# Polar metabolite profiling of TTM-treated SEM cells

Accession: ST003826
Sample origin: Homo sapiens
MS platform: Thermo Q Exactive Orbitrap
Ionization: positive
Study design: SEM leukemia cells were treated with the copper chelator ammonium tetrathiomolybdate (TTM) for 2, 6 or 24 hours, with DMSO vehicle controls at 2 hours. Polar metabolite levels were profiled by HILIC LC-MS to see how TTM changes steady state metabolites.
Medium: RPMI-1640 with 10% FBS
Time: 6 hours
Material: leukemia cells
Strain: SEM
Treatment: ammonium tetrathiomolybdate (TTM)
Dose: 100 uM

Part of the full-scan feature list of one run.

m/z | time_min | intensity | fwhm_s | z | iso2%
778.832 | 18.58 | 5.7e5 | 21 | - | -
526.833 | 18.58 | 4.4e5 | 18 | - | -
82.027 | 18.58 | 4.2e5 | 28 | - | -
625.803 | 18.58 | 4.0e5 | 20 | - | -
633.852 | 18.58 | 3.9e5 | 13 | 1 | -
761.296 | 18.58 | 2.7e5 | 14 | - | -
514.835 | 18.58 | 2.6e5 | 10 | - | -
527.888 | 18.58 | 2.6e5 | 17 | - | -
801.817 | 18.58 | 2.5e5 | 23 | - | -
462.879 | 18.58 | 2.5e5 | 16 | - | -
135.102 | 18.58 | 2.4e5 | 9 | - | -
803.287 | 18.58 | 2.3e5 | 11 | - | -
823.297 | 18.58 | 2.2e5 | 13 | - | -
381.905 | 18.58 | 2.2e5 | 11 | - | -
413.267 | 18.58 | 2.1e5 | 30 | - | -
528.855 | 18.58 | 2.0e5 | 16 | - | -
907.280 | 18.58 | 2.0e5 | 8 | 2 | -
635.323 | 18.58 | 2.0e5 | 15 | - | -
234.928 | 18.60 | 6.8e5 | 24 | - | -
687.803 | 18.60 | 6.1e5 | 18 | - | -
128.963 | 18.60 | 5.7e5 | 13 | - | -
105.043 | 18.60 | 4.5e5 | 21 | - | -
594.805 | 18.60 | 3.8e5 | 22 | - | -
215.126 | 18.60 | 3.7e5 | 30 | - | -
937.778 | 18.60 | 3.5e5 | 18 | - | -
815.749 | 18.60 | 3.2e5 | 17 | - | -
793.768 | 18.60 | 2.9e5 | 24 | - | -
625.788 | 18.60 | 2.6e5 | 20 | - | -
129.139 | 18.60 | 2.3e5 | 23 | - | -
854.297 | 18.60 | 1.9e5 | 9 | - | -
528.889 | 18.60 | 1.7e5 | 16 | - | -
355.930 | 18.60 | 1.6e5 | 7 | - | -
256.059 | 18.60 | 1.6e5 | 26 | - | -
386.889 | 18.60 | 1.5e5 | 9 | - | -
271.153 | 18.60 | 1.3e5 | 13 | - | -
79.646 | 18.60 | 9.2e4 | 13 | - | -
234.906 | 18.62 | 9.4e5 | 24 | - | -
968.780 | 18.62 | 7.7e5 | 18 | - | -
571.852 | 18.62 | 4.6e5 | 21 | - | -
128.943 | 18.62 | 4.2e5 | 11 | - | -
637.797 | 18.62 | 4.1e5 | 17 | - | -
674.839 | 18.62 | 4.0e5 | 17 | - | -
823.799 | 18.62 | 3.9e5 | 17 | - | -
835.760 | 18.62 | 3.5e5 | 22 | - | -
317.916 | 18.62 | 3.1e5 | 18 | - | -
249.966 | 18.62 | 2.4e5 | 16 | - | -
728.324 | 18.62 | 2.3e5 | 17 | - | -
877.750 | 18.62 | 2.3e5 | 25 | - | -
102.974 | 18.62 | 1.9e5 | 17 | - | -
718.834 | 18.62 | 1.7e5 | 16 | - | -
116.107 | 18.62 | 1.6e5 | 16 | - | -
209.943 | 18.62 | 1.4e5 | 9 | - | -
292.909 | 18.62 | 1.2e5 | 21 | - | -
274.895 | 18.64 | 7.4e5 | 21 | - | -
358.919 | 18.64 | 5.8e5 | 20 | - | -
274.923 | 18.64 | 5.5e5 | 23 | - | -
895.787 | 18.64 | 4.9e5 | 17 | - | -
106.972 | 18.64 | 4.4e5 | 16 | - | -
948.769 | 18.64 | 4.2e5 | 17 | - | -
168.939 | 18.64 | 3.3e5 | 16 | - | -
173.079 | 18.64 | 2.8e5 | 26 | - | -
842.804 | 18.64 | 2.6e5 | 24 | - | -
719.306 | 18.64 | 2.1e5 | 16 | - | -
142.967 | 18.64 | 1.7e5 | 24 | - | -
130.677 | 18.64 | 1.6e5 | 15 | - | -
112.087 | 18.64 | 1.6e5 | 22 | - | -
136.022 | 18.64 | 1.6e5 | 85 | - | -
802.787 | 18.65 | 5.5e5 | 18 | - | -
170.951 | 18.65 | 4.6e5 | 23 | - | -
655.834 | 18.65 | 4.6e5 | 20 | - | -
234.934 | 18.65 | 3.9e5 | 21 | - | -
897.760 | 18.65 | 3.1e5 | 22 | - | -
466.889 | 18.65 | 2.1e5 | 24 | - | -
84.964 | 18.65 | 1.9e5 | 13 | - | -
489.848 | 18.65 | 1.5e5 | 6 | - | -
743.761 | 18.65 | 1.5e5 | 11 | - | -
70.316 | 18.65 | 1.4e5 | 17 | - | -
888.742 | 18.67 | 2.7e5 | 20 | - | -
773.758 | 18.67 | 2.0e5 | 11 | - | -
313.144 | 18.67 | 1.7e5 | 84 | - | -
127.264 | 18.67 | 1.5e5 | 28 | - | -
784.748 | 18.67 | 1.5e5 | 13 | - | -
292.877 | 18.67 | 1.4e5 | 18 | - | -
79.647 | 18.67 | 9.2e4 | 10 | - | -
250.949 | 18.69 | 3.5e5 | 22 | - | -
296.052 | 18.69 | 1.8e5 | 30 | - | -
466.858 | 18.69 | 1.7e5 | 24 | - | -
280.137 | 18.69 | 1.3e5 | 61 | - | -
202.069 | 18.69 | 1.2e5 | 13 | - | -
128.969 | 18.71 | 3.2e5 | 10 | - | -
259.152 | 18.71 | 2.2e5 | 39 | - | -
175.119 | 18.71 | 1.8e5 | 15 | - | -
184.074 | 18.71 | 1.6e5 | 10 | - | -
117.139 | 18.71 | 1.4e5 | 79 | - | -
136.112 | 18.71 | 1.4e5 | 79 | - | -
414.007 | 18.71 | 1.3e5 | 14 | - | -
72.081 | 18.73 | 4.1e5 | 249 | - | -
827.744 | 18.73 | 1.7e5 | 7 | - | -
135.102 | 18.75 | 2.1e5 | 79 | - | -
100.076 | 18.75 | 1.3e5 | 397 | - | -
613.341 | 18.75 | 1.2e5 | 7 | - | -
148.061 | 18.75 | 1.2e5 | 59 | - | -
84.911 | 18.77 | 1.2e5 | 15 | - | -
99.056 | 18.77 | 1.1e5 | 54 | - | -
159.158 | 18.79 | 1.4e5 | 82 | - | -
101.060 | 18.79 | 1.0e5 | 21 | - | -
198.150 | 18.81 | 1.1e5 | 74 | - | -
378.880 | 18.81 | 1.1e5 | 10 | - | -
155.082 | 18.81 | 9.3e4 | 59 | - | -
195.088 | 18.81 | 9.3e4 | 75 | - | -
185.093 | 18.81 | 9.1e4 | 76 | - | -
140.972 | 18.87 | 2.3e5 | 47 | - | -
331.003 | 18.89 | 1.7e5 | 82 | - | -
237.197 | 18.89 | 1.6e5 | 84 | - | -
199.170 | 18.89 | 1.3e5 | 75 | - | -
178.123 | 18.89 | 1.3e5 | 74 | - | -
116.144 | 18.89 | 1.0e5 | 71 | - | -
142.050 | 18.89 | 9.6e4 | 73 | - | -
630.787 | 18.90 | 3.0e5 | 9 | - | -
568.786 | 18.92 | 6.5e5 | 13 | - | -
502.814 | 18.92 | 6.3e5 | 14 | - | -
440.839 | 18.92 | 4.6e5 | 13 | - | -
502.840 | 18.92 | 3.2e5 | 12 | - | -
608.805 | 18.92 | 3.0e5 | 9 | - | -
692.787 | 18.92 | 2.7e5 | 9 | - | -
714.769 | 18.92 | 2.6e5 | 9 | - | -
480.858 | 18.92 | 2.6e5 | 16 | - | -
608.779 | 18.92 | 2.5e5 | 10 | - | -
586.823 | 18.92 | 2.4e5 | 12 | - | -
674.750 | 18.92 | 2.3e5 | 10 | - | -
652.769 | 18.92 | 2.1e5 | 12 | - | -
648.823 | 18.92 | 2.1e5 | 12 | - | -
736.751 | 18.92 | 1.8e5 | 9 | - | -
564.841 | 18.92 | 1.8e5 | 13 | - | -
838.769 | 18.92 | 1.8e5 | 10 | - | -
732.806 | 18.92 | 1.7e5 | 8 | - | -
754.787 | 18.92 | 1.5e5 | 8 | - | -
798.752 | 18.92 | 1.4e5 | 8 | - | -
714.742 | 18.92 | 1.2e5 | 8 | - | -
252.050 | 18.92 | 1.2e5 | 40 | - | -
922.753 | 18.92 | 1.1e5 | 8 | - | -
670.805 | 18.94 | 2.3e5 | 12 | - | -
436.842 | 18.94 | 2.3e5 | 13 | - | -
542.859 | 18.94 | 2.1e5 | 14 | - | -
144.921 | 18.94 | 1.7e5 | 14 | - | -
820.735 | 18.94 | 1.3e5 | 12 | - | -
464.820 | 18.94 | 9.7e4 | 12 | - | -
524.822 | 18.96 | 3.2e5 | 13 | - | -
780.715 | 18.96 | 1.2e5 | 10 | - | -
758.733 | 18.96 | 1.0e5 | 13 | - | -
334.875 | 18.98 | 9.5e5 | 19 | - | -
224.913 | 18.98 | 8.2e5 | 21 | - | -
418.858 | 18.98 | 5.6e5 | 16 | - | -
518.789 | 18.98 | 3.0e5 | 23 | - | -
330.877 | 18.98 | 2.9e5 | 13 | - | -
546.805 | 18.98 | 2.6e5 | 14 | - | -
690.725 | 18.98 | 1.7e5 | 13 | - | -
668.743 | 18.98 | 1.5e5 | 14 | - | -
111.056 | 18.98 | 1.2e5 | 74 | - | -
111.092 | 19.00 | 7.4e5 | 92 | - | -
268.903 | 19.00 | 3.8e5 | 20 | - | -
312.893 | 19.00 | 3.2e5 | 20 | - | -
144.922 | 19.00 | 2.7e5 | 19 | - | -
540.797 | 19.00 | 2.2e5 | 16 | - | -
228.910 | 19.00 | 1.8e5 | 20 | - | -
646.760 | 19.00 | 1.7e5 | 12 | - | -
708.760 | 19.00 | 1.5e5 | 9 | - | -
624.752 | 19.00 | 1.5e5 | 13 | - | -
266.152 | 19.00 | 9.2e4 | 34 | - | -
752.725 | 19.00 | 9.1e4 | 13 | - | -
478.796 | 19.02 | 7.5e5 | 19 | - | -
584.760 | 19.02 | 3.7e5 | 11 | - | -
600.734 | 19.02 | 2.4e5 | 40 | - | -
562.778 | 19.02 | 2.2e5 | 13 | - | -
624.778 | 19.02 | 1.9e5 | 11 | - | -
662.735 | 19.02 | 1.6e5 | 34 | - | -
686.778 | 19.02 | 1.6e5 | 12 | - | -
414.821 | 19.02 | 1.5e5 | 20 | - | -
580.815 | 19.02 | 1.4e5 | 19 | - | -
730.744 | 19.02 | 1.4e5 | 10 | - | -
746.718 | 19.02 | 1.4e5 | 18 | - | -
149.060 | 19.02 | 1.2e5 | 71 | - | -
770.760 | 19.02 | 1.2e5 | 8 | - | -
706.698 | 19.02 | 1.2e5 | 8 | - | -
480.794 | 19.02 | 1.2e5 | 18 | - | -
684.717 | 19.02 | 1.1e5 | 37 | - | -
640.726 | 19.02 | 9.9e4 | 26 | - | -
814.726 | 19.02 | 9.5e4 | 12 | - | -
374.828 | 19.04 | 2.2e5 | 26 | - | -
602.797 | 19.04 | 1.6e5 | 16 | - | -
558.833 | 19.04 | 1.6e5 | 19 | - | -
210.197 | 19.04 | 1.2e5 | 75 | - | -
230.140 | 19.04 | 1.1e5 | 77 | - | -
308.857 | 19.06 | 4.3e5 | 22 | - | -
434.832 | 19.06 | 3.8e5 | 21 | - | -
456.814 | 19.06 | 3.0e5 | 25 | - | -
243.981 | 19.06 | 2.1e5 | 21 | - | -
328.867 | 19.06 | 2.0e5 | 19 | - | -
181.034 | 19.06 | 1.6e5 | 70 | - | -
160.894 | 19.06 | 1.2e5 | 8 | - | -
